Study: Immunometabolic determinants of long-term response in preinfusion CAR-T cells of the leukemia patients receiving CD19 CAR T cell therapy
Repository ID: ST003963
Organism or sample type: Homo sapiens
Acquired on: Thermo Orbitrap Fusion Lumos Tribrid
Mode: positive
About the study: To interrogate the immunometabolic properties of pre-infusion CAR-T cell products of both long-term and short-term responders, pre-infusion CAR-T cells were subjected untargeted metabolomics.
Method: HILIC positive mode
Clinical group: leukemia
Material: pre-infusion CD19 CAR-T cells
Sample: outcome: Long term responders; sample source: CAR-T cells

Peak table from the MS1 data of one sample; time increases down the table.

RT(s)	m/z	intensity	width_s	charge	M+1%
419	264.313	5.2e5	6	-	-
419	149.254	4.6e5	5	-	-
420	267.885	7.3e5	6	-	-
420	432.960	1.1e6	7	-	-
421	172.980	9.9e5	8	-	-
421	202.089	9.7e5	7	-	-
421	93.669	7.1e5	6	-	-
421	201.069	7.0e5	7	-	-
422	297.989	7.9e5	10	-	-
423	748.990	8.8e5	9	-	-
423	556.995	7.0e5	13	-	-
423	625.985	7.3e5	6	-	-
423	543.982	7.3e5	6	-	-
423	584.984	6.5e5	5	-	-
424	113.107	1.0e6	6	-	-
424	580.115	2.8e5	5	-	-
425	768.957	6.7e5	2	-	-
425	224.199	3.7e5	13	-	-
425	269.045	2.0e5	2	-	-
425	416.110	1.9e5	5	-	-
426	305.084	4.6e5	4	-	-
426	538.968	4.5e5	5	-	-
426	256.017	3.3e5	6	-	-
426	226.988	3.2e5	7	-	-
426	374.963	4.1e5	6	-	-
426	271.973	3.8e5	8	-	-
426	498.113	2.4e5	2	-	-
426	654.969	2.3e5	4	-	-
426	599.987	1.1e5	4	-	-
427	284.972	7.8e5	9	-	-
427	74.096	7.0e5	4	-	-
427	338.020	4.7e5	5	-	-
427	456.966	3.3e5	6	-	-
427	420.023	2.8e5	5	-	-
427	502.026	2.6e5	4	-	-
427	584.029	2.5e5	5	-	-
427	362.958	1.4e5	11	-	-
427	178.285	7.3e5	2	-	-
427	292.960	6.1e5	7	-	-
427	174.014	4.6e5	7	-	-
427	128.953	3.5e5	8	-	-
427	430.162	2.5e5	5	-	-
427	501.199	2.4e5	4	-	-
427	426.988	1.6e5	8	-	-
427	141.072	1.6e5	2	-	-
427	311.147	1.0e5	15	-	-
427	107.967	9.6e4	15	-	-
428	693.085	9.1e5	7	1	21
429	775.088	3.2e5	6	1	35
429	202.969	2.2e5	7	-	-
429	252.104	1.4e5	4	-	-
429	325.162	1.3e5	7	-	-
429	344.985	2.9e5	11	-	-
429	111.055	2.0e5	5	-	-
429	194.118	2.0e5	12	-	-
429	464.891	1.9e5	6	-	-
429	333.973	1.6e5	13	-	-
429	174.029	1.5e5	9	-	-
429	322.970	1.3e5	5	-	-
429	354.013	1.2e5	4	-	-
429	546.894	1.2e5	5	-	-
430	115.087	6.6e5	14	-	-
430	449.085	6.2e5	4	-	-
430	266.983	3.3e5	4	-	-
430	430.989	1.5e5	2	-	-
430	684.203	1.1e5	14	-	-
430	217.105	4.9e5	30	-	-
430	184.980	3.8e5	4	-	-
430	427.104	3.3e5	4	-	-
430	162.998	3.1e5	4	-	-
430	348.986	2.4e5	3	-	-
430	313.163	1.3e5	7	-	-
430	374.303	1.2e5	5	-	-
430	216.100	1.1e5	5	-	-
430	295.116	1.0e5	11	-	-
430	387.199	9.8e4	16	-	-
430	508.990	9.4e4	6	-	-
431	74.096	1.1e6	4	-	-
431	113.107	1.1e6	3	-	-
431	83.060	5.0e5	10	-	-
431	329.157	2.6e5	15	-	-
431	262.981	2.1e5	14	-	-
431	341.157	1.5e5	13	-	-
431	145.133	1.4e5	7	-	-
431	527.063	1.3e5	4	-	-
431	280.954	1.2e5	14	-	-
431	269.136	1.1e5	11	-	-
432	285.066	1.1e6	13	-	-
432	707.156	4.0e5	7	1	27
432	545.148	2.8e5	14	-	-
432	445.061	2.3e5	4	-	-
432	173.078	2.2e5	13	-	-
432	789.158	2.2e5	6	-	-
432	450.051	1.9e5	10	-	-
432	387.055	1.7e5	11	-	-
432	385.183	1.5e5	6	-	-
432	423.079	1.4e5	2	-	-
432	281.054	1.2e5	10	-	-
432	625.153	8.3e5	10	1	24
433	319.141	1.3e5	6	-	-
433	399.199	9.4e4	9	-	-
433	383.037	2.2e5	3	-	-
433	561.114	1.6e5	3	-	-
433	295.152	1.2e5	7	-	-
433	465.040	1.2e5	3	-	-
433	127.140	9.6e4	9	-	-
434	131.118	1.1e6	7	-	-
434	219.031	8.2e5	4	-	-
434	130.159	8.0e5	10	-	-
434	301.034	4.9e5	4	-	-
434	457.130	4.4e5	3	-	-
434	479.112	3.9e5	4	-	-
434	121.084	1.7e5	101	-	-
434	323.063	1.1e5	18	-	-
435	239.129	1.4e5	6	-	-
435	104.988	9.3e4	4	-	-
438	118.086	9.4e5	9	-	-
438	130.159	9.3e5	3	-	-
438	80.131	4.8e5	4	-	-
438	341.029	3.4e5	8	-	-
438	423.032	2.3e5	11	-	-
438	343.026	1.2e5	10	-	-
439	338.870	1.4e5	7	-	-
439	628.128	1.1e5	16	-	-
439	403.029	1.1e5	4	-	-
439	380.917	9.7e4	6	-	-
439	115.086	6.9e5	5	-	-
439	273.058	1.1e5	5	-	-
439	161.030	9.7e4	7	-	-
440	130.159	9.3e5	5	-	-
440	601.109	1.7e5	9	-	-
440	80.049	1.6e5	16	-	-
440	139.048	1.0e5	7	-	-
441	299.044	1.7e5	17	-	-
441	221.095	1.2e5	7	-	-
441	80.131	5.6e5	28	-	-
441	97.076	4.0e5	16	-	-
441	115.050	1.2e5	7	-	-
441	652.209	1.1e5	2	-	-
441	298.154	9.5e4	3	-	-
442	781.248	9.4e5	5	1	35
442	359.125	5.7e5	6	1	22
442	237.091	4.1e5	7	-	-
442	715.303	2.0e5	4	-	-
442	386.124	2.0e5	5	-	-
442	651.209	1.9e5	4	2	44
442	267.096	1.5e5	6	-	-
442	302.115	1.4e5	4	-	-
442	235.073	1.0e5	6	-	-
442	430.162	3.2e5	5	1	21
442	178.283	3.1e5	5	-	-
442	259.073	2.3e5	5	-	-
442	640.218	1.9e5	5	2	65
442	213.090	1.8e5	6	-	-
442	157.134	1.8e5	5	-	-
442	662.200	1.7e5	4	-	-
442	618.235	1.4e5	2	-	-
442	770.256	1.2e5	4	-	-
442	370.026	1.2e5	4	-	-
442	139.123	1.2e5	76	-	-
442	369.188	1.1e5	16	-	-
442	483.213	1.0e5	4	-	-
442	279.060	9.9e4	4	-	-
443	629.227	2.1e5	4	2	72
443	572.236	1.4e5	5	-	-
443	371.315	9.5e4	6	-	-
444	245.114	2.3e5	5	-	-
444	83.060	5.7e5	14	-	-
445	368.048	2.8e5	6	-	-
445	403.029	1.2e5	4	-	-
445	343.026	1.1e5	5	-	-
447	122.096	6.7e5	29	-	-
447	244.954	1.6e5	12	-	-
447	125.107	2.9e5	18	-	-
447	414.072	1.1e5	4	-	-
448	130.159	9.9e5	5	-	-
448	83.060	5.8e5	3	-	-
448	97.076	4.4e5	7	-	-
448	110.027	3.6e5	3	-	-
448	153.991	2.3e5	5	-	-
448	126.022	1.3e5	6	-	-
448	235.994	1.2e5	4	-	-
449	118.086	1.0e6	6	-	-
449	131.118	1.0e6	9	-	-
449	124.052	4.1e5	30	-	-
449	131.081	2.6e5	8	-	-
449	271.973	1.3e5	10	-	-
449	302.940	4.5e5	20	1	16
449	326.976	2.4e5	22	-	-
449	169.986	1.5e5	5	-	-
449	128.953	1.4e5	18	-	-
449	338.870	1.3e5	16	-	-
449	462.920	1.3e5	11	-	-
449	324.922	1.2e5	12	-	-
449	356.881	1.1e5	10	-	-
450	130.159	9.2e5	3	-	-
452	83.060	5.3e5	3	-	-
453	267.009	2.0e5	22	-	-
453	380.917	2.0e5	20	-	-
453	404.953	1.4e5	24	-	-
454	97.076	3.9e5	4	-	-
454	184.095	1.1e5	8	-	-
455	96.044	2.8e5	52	-	-
456	118.086	9.5e5	3	-	-
456	87.092	4.4e5	4	-	-
456	164.930	2.4e5	25	-	-
456	131.118	9.0e5	5	-	-
456	97.076	3.8e5	2	-	-
457	132.065	6.8e5	4	-	-
457	147.076	1.6e5	9	-	-
458	87.092	4.5e5	3	-	-
458	134.019	2.9e5	7	-	-
458	176.029	1.7e5	7	-	-
458	124.052	3.7e5	6	-	-
458	176.041	1.0e5	7	-	-
459	132.065	7.9e5	3	1	5
459	146.092	3.8e5	7	-	-
459	90.055	2.3e5	8	-	-
459	131.118	9.2e5	7	-	-
460	87.092	4.2e5	4	-	-
461	242.115	8.5e5	11	1	9
461	83.060	5.5e5	8	-	-
461	97.076	4.1e5	5	1	8
461	264.097	2.5e5	11	-	-
461	80.948	1.9e5	26	-	-
461	154.059	1.3e5	8	-	-
461	244.980	1.2e5	8	-	-
462	188.103	2.7e5	9	-	-
462	107.967	2.7e5	27	-	-
462	162.907	1.8e5	25	-	-
462	236.998	1.6e5	22	-	-
465	97.076	4.0e5	7	-	-
465	225.208	4.8e5	53	-	-
465	142.948	2.8e5	25	-	-
466	87.092	3.8e5	4	-	-
467	131.118	9.8e5	3	-	-
468	217.062	5.6e5	4	1	6
468	195.080	5.0e5	4	-	-
468	239.044	2.5e5	4	-	-
469	130.159	1.1e6	19	-	-
469	131.118	9.2e5	5	-	-
470	115.087	7.2e5	33	-	-
470	126.136	6.5e5	18	-	-
470	83.060	5.8e5	3	-	-
470	455.054	1.6e5	6	-	-
470	393.054	4.0e5	7	1	13
470	420.073	2.1e5	7	-	-
470	92.037	1.5e5	89	-	-
471	122.096	6.9e5	31	-	-
471	417.098	1.7e5	6	-	-
472	97.076	4.2e5	11	-	-
472	164.029	2.3e5	5	-	-
472	90.055	8.7e5	3	-	-
472	291.022	1.5e5	5	-	-
472	350.106	1.0e5	8	-	-
472	97.065	1.0e5	43	-	-
472	391.058	1.0e5	4	-	-
473	160.133	4.0e5	7	-	-
473	117.066	2.2e5	6	-	-
473	423.064	5.7e5	12	1	16
473	129.066	5.6e5	8	-	-
473	80.131	3.8e5	18	-	-
474	120.066	9.3e5	5	-	-
474	87.044	2.1e5	12	-	-
474	86.060	2.1e5	22	-	-
474	83.060	6.2e5	6	-	-
474	104.071	6.1e5	11	-	-
474	333.079	2.0e5	13	-	-
474	506.145	1.1e5	6	-	-
475	347.094	7.3e5	6	1	14
475	359.125	6.5e5	28	-	-
475	351.069	4.4e5	11	-	-
475	247.058	4.0e5	7	-	-
475	369.076	3.8e5	6	-	-
475	450.083	3.1e5	11	1	14
475	269.040	2.9e5	6	-	-
475	677.210	2.8e5	8	1	30
475	102.055	2.0e5	10	-	-
475	74.060	1.6e5	11	-	-
475	367.150	1.1e5	9	-	-
475	425.114	1.1e5	10	-	-
475	457.161	9.4e4	11	-	-
475	363.090	6.2e5	7	1	15
475	100.076	3.3e5	62	-	-
475	349.132	3.0e5	8	-	-
475	174.087	2.4e5	7	-	-
475	729.203	1.9e5	7	1	31
475	178.284	1.7e5	3	-	-
475	72.044	1.3e5	17	-	-
476	765.179	2.1e5	9	1	29
476	501.199	1.2e5	10	-	-
477	381.079	5.7e5	7	1	16
477	447.108	3.6e5	10	-	-
477	97.028	3.3e5	8	-	-
477	406.132	2.9e5	8	-	-
477	325.113	2.8e5	7	-	-
477	387.087	2.6e5	10	1	18
477	361.154	2.4e5	7	1	24
477	127.039	2.3e5	7	-	-
477	91.275	1.8e5	7	-	-
477	603.204	1.8e5	8	-	-
477	295.103	1.8e5	28	-	-
477	91.277	1.4e5	7	-	-
477	792.198	1.4e5	8	-	-
477	158.154	1.3e5	84	-	-
477	156.113	1.2e5	81	-	-
477	101.060	2.5e5	7	-	-
477	85.028	1.8e5	8	-	-
477	217.130	1.8e5	6	-	-
477	343.124	1.7e5	7	-	-
477	145.050	1.1e5	7	-	-
478	131.118	9.5e5	3	-	-
478	264.159	1.8e5	73	-	-
478	274.274	1.3e5	80	-	-
478	362.098	2.4e5	6	-	-
478	459.064	1.1e5	7	-	-
478	452.061	1.0e5	6	-	-
478	289.091	9.3e4	6	-	-
479	87.092	4.3e5	16	-	-
479	707.220	4.0e5	7	1	29
479	365.127	3.8e5	7	-	-
479	441.092	2.2e5	10	-	-
479	241.071	1.5e5	28	-	-
479	131.162	1.3e5	71	-	-
480	83.060	5.6e5	3	-	-
480	430.162	3.7e5	12	-	-
480	288.087	1.5e5	43	-	-
480	533.155	1.1e5	7	-	-
480	274.151	2.2e5	9	-	-
480	386.124	2.1e5	23	-	-
481	148.043	1.5e5	4	-	-
481	462.119	1.2e5	6	-	-
481	288.253	1.1e5	62	-	-
481	314.085	1.1e5	9	-	-
481	349.122	9.9e4	9	-	-
482	485.064	3.3e5	13	1	15
482	291.022	1.9e5	4	-	-
482	138.091	1.7e5	97	-	-
482	252.144	1.6e5	21	-	-
482	186.995	9.8e4	3	-	-
482	131.118	9.3e5	4	-	-
483	125.107	3.2e5	65	-	-
483	203.114	2.0e5	7	-	-
483	123.080	1.6e5	97	-	-
483	130.159	1.1e6	35	-	-
483	187.225	1.8e5	102	-	-
483	120.003	9.4e4	6	-	-
484	124.052	4.1e5	2	-	-
484	334.111	3.7e5	9	-	-
484	312.129	3.5e5	7	1	13
485	393.054	3.3e5	15	-	-
485	178.123	1.1e5	83	-	-
485	107.967	1.4e5	21	-	-
485	162.907	1.3e5	21	-	-
485	420.073	1.3e5	14	-	-
485	252.157	9.9e4	32	-	-
486	83.060	6.0e5	15	-	-
486	255.101	2.5e5	10	-	-
486	277.083	2.1e5	10	-	-
486	302.940	1.2e5	18	-	-
486	126.136	6.2e5	3	-	-
486	97.076	4.2e5	7	-	-
486	203.220	2.3e5	87	-	-
487	131.118	1.0e6	7	-	-
488	178.284	2.0e5	2	-	-
488	257.090	1.4e5	10	-	-
488	417.098	1.1e5	14	-	-
489	87.092	4.1e5	7	-	-
489	252.144	2.1e5	6	-	-
490	197.103	4.5e5	8	-	-
490	338.051	2.6e5	7	-	-
490	224.095	1.0e5	60	-	-
491	104.107	3.3e5	7	-	-
491	400.051	2.8e5	7	-	-
491	362.095	1.0e5	7	-	-
491	97.076	4.2e5	6	-	-
491	221.019	3.9e5	7	-	-
491	296.066	1.6e5	6	-	-
492	365.070	1.8e5	7	-	-
492	592.197	1.5e5	6	-	-
492	266.173	1.4e5	77	-	-
492	184.073	1.2e5	7	-	-
492	169.058	1.5e5	6	-	-
492	448.143	1.1e5	4	-	-
492	178.286	9.6e4	12	-	-
492	124.076	9.3e4	114	-	-
493	84.044	8.6e5	6	1	7
493	455.054	2.5e5	15	-	-
493	238.045	1.4e5	8	-	-
493	120.081	1.1e5	73	-	-
493	101.071	3.1e5	73	-	-
493	216.063	1.4e5	7	-	-
494	191.040	4.9e5	6	-	-
494	166.053	1.3e5	9	-	-
494	195.138	9.7e4	100	-	-
495	123.055	4.7e5	71	-	-
495	75.100	9.5e4	77	-	-
497	80.131	3.3e5	20	-	-
497	161.092	2.0e5	7	-	-
497	106.086	1.3e5	70	-	-
